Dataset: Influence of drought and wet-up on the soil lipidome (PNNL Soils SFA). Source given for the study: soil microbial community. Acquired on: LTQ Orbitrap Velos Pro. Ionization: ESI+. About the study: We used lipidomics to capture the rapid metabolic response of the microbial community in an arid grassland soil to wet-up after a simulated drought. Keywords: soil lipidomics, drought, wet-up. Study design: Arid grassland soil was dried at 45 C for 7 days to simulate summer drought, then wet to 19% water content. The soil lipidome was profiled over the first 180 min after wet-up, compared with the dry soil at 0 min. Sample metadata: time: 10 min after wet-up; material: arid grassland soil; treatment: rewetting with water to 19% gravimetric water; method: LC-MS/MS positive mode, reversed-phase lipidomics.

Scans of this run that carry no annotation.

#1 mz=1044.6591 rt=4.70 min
{"x": [592.5018, 625.4958, 643.4854, 657.5284, 661.4891, 675.5438, 679.5424, 879.8386, 1008.6235, 1026.8176],
 "intensity": [6, 2, 39, 3, 100, 10, 2, 5, 2, 38]}

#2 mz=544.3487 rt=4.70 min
{"x": [247.1364, 298.2208, 346.2480, 397.3520, 400.2818, 417.3439, 445.3207, 445.9522, 455.2960, 473.3337, 499.3676, 516.4089, 525.3739, 526.3980],
 "intensity": [2, 3, 9, 9, 3, 5, 100, 3, 4, 8, 19, 66, 2, 19]}

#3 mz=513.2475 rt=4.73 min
{"x": [123.0280, 147.0144, 153.0213, 161.0837, 171.0068, 299.1180, 313.1244, 317.1434, 331.1702, 335.1531, 349.1293, 445.3195, 459.2960, 467.2822, 477.2956, 494.2416, 495.2867],
 "intensity": [3, 11, 12, 3, 11, 9, 4, 11, 6, 50, 27, 2, 2, 2, 10, 3, 100]}

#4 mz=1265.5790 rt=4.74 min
{"x": [469.0023, 593.1086, 644.5468, 657.4022, 665.6758, 678.5383, 681.4603, 709.3612, 721.1658, 751.4568, 753.3782, 757.5452, 817.9052, 854.4989, 889.4633, 919.8580, 933.4484, 964.6814, 1027.4561, 1065.3971, 1070.6333, 1093.7643, 1095.6610, 1151.8185, 1179.6737, 1189.6061, 1203.8947, 1205.9136, 1221.9326, 1229.5470, 1230.2365, 1233.6453, 1235.3201, 1246.9072, 1247.5947, 1248.3477],
 "intensity": [6, 9, 6, 5, 6, 6, 6, 12, 9, 8, 5, 5, 6, 5, 9, 6, 7, 7, 6, 5, 5, 7, 5, 7, 5, 13, 7, 11, 25, 8, 11, 7, 10, 24, 100, 22]}

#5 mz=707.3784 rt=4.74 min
{"x": [481.3793, 520.5065, 527.3997, 529.3812, 555.2724, 557.4059, 567.3553, 571.4642, 581.4149, 583.4302, 587.3578, 593.4275, 594.4249, 605.3923, 619.5172, 621.4060, 623.4422, 633.4292, 635.5164, 637.4402, 638.7202, 639.4111, 647.4034, 649.5276, 651.3574, 653.5205, 662.6176, 663.4851, 671.4881, 672.4808, 675.5925, 678.5134, 679.5823, 688.7359, 689.4754, 690.4956],
 "intensity": [4, 4, 5, 3, 13, 4, 45, 4, 20, 4, 4, 4, 4, 15, 7, 5, 28, 4, 3, 11, 10, 87, 4, 6, 76, 3, 7, 7, 16, 3, 4, 6, 6, 26, 100, 7]}

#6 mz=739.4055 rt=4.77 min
{"x": [235.0602, 275.0945, 343.2647, 345.2852, 359.2491, 361.2070, 363.2708, 563.2868, 581.4393, 599.3868, 619.4195, 636.7282, 637.4665, 647.5127, 651.4028, 653.4416, 655.4264, 663.5207, 665.4122, 667.4977, 670.5661, 671.4513, 677.4698, 679.4268, 681.4315, 683.4447, 685.5319, 695.4851, 702.6755, 703.4821, 704.5230, 707.4608, 711.4417, 720.7253, 721.5135, 722.4743],
 "intensity": [3, 3, 2, 3, 3, 4, 3, 4, 14, 36, 8, 3, 9, 3, 3, 7, 5, 3, 9, 3, 6, 65, 8, 4, 6, 21, 4, 5, 5, 25, 2, 3, 5, 29, 100, 5]}

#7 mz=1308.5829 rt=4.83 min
{"x": [325.9030, 327.0472, 345.1707, 411.8854, 413.0511, 431.0969, 497.4244, 498.4905, 499.1448, 516.6017, 517.2288, 582.4149, 583.9776, 585.2400, 603.2247, 670.0872, 671.1794, 689.3376, 755.7404, 756.7761, 757.4418, 775.4191, 842.4667, 843.3434, 861.4427, 928.7420, 929.4672, 947.5482, 1014.5144, 1033.4430, 1100.9689, 1272.3879, 1273.3319, 1289.9224, 1290.7101, 1291.7057],
 "intensity": [12, 90, 57, 11, 75, 62, 9, 27, 92, 11, 81, 5, 17, 98, 48, 12, 100, 50, 9, 34, 64, 32, 12, 36, 22, 18, 30, 16, 8, 19, 6, 7, 7, 7, 20, 5]}

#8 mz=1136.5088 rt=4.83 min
{"x": [241.0077, 259.1273, 327.1750, 345.2395, 412.3625, 413.2268, 431.1983, 497.8502, 499.3218, 517.3927, 583.5560, 585.1911, 603.2521, 670.0679, 671.2861, 689.3816, 755.6296, 756.7044, 757.4761, 775.4854, 842.6263, 843.5297, 860.9532, 861.6074, 929.6942, 947.3493, 1014.2181, 1033.5732, 1044.4830, 1078.6609, 1092.7876, 1100.8112, 1104.4268, 1106.8112, 1118.4269, 1119.3265],
 "intensity": [46, 15, 71, 46, 20, 58, 67, 12, 65, 82, 6, 72, 100, 7, 67, 71, 7, 24, 33, 41, 14, 21, 9, 7, 8, 11, 6, 8, 6, 7, 12, 12, 10, 6, 15, 62]}

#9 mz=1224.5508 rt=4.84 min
{"x": [241.1221, 327.1895, 328.1280, 329.1278, 345.0946, 413.2000, 414.2578, 431.2835, 432.2263, 499.2677, 500.1449, 501.2955, 517.3664, 518.2912, 519.2721, 585.2250, 586.2419, 604.4324, 605.3110, 671.5538, 672.4777, 673.4592, 689.4185, 690.4822, 691.2315, 709.4976, 710.5248, 757.1532, 759.3913, 776.5447, 844.3653, 930.7325, 931.4503, 1192.7766, 1206.1873, 1206.8048],
 "intensity": [50, 70, 36, 38, 51, 67, 45, 76, 50, 46, 100, 26, 54, 37, 60, 67, 57, 29, 28, 60, 65, 70, 25, 53, 29, 29, 43, 42, 52, 43, 41, 25, 28, 25, 36, 99]}

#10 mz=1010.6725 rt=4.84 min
{"x": [558.3616, 591.4479, 609.4062, 627.4254, 641.6044, 645.4556, 861.6772, 879.6987, 966.8176, 974.8287, 992.6588, 993.7371],
 "intensity": [5, 4, 28, 100, 2, 4, 4, 8, 2, 2, 36, 2]}

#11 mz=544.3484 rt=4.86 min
{"x": [298.1740, 346.2175, 397.3041, 400.3536, 417.3389, 445.3000, 455.3187, 473.3174, 499.3750, 515.7509, 516.4308, 526.4051],
 "intensity": [3, 9, 9, 2, 5, 100, 4, 7, 18, 3, 64, 15]}

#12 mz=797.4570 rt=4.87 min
{"x": [363.1851, 421.2766, 435.2806, 551.3232, 650.5121, 653.4175, 667.5443, 671.4088, 673.3873, 677.5275, 684.4828, 695.5125, 698.7173, 703.3426, 709.4895, 711.4863, 713.4828, 721.5472, 723.4370, 725.5411, 728.4697, 729.3207, 735.4691, 737.4989, 738.9785, 739.6332, 741.2007, 751.4055, 752.4723, 753.5952, 761.5560, 762.5990, 765.5272, 769.5244, 779.5025, 780.6537],
 "intensity": [2, 25, 3, 3, 2, 4, 3, 3, 3, 3, 5, 5, 5, 3, 3, 5, 3, 7, 2, 3, 3, 5, 3, 6, 3, 15, 4, 3, 3, 4, 14, 3, 6, 8, 100, 11]}
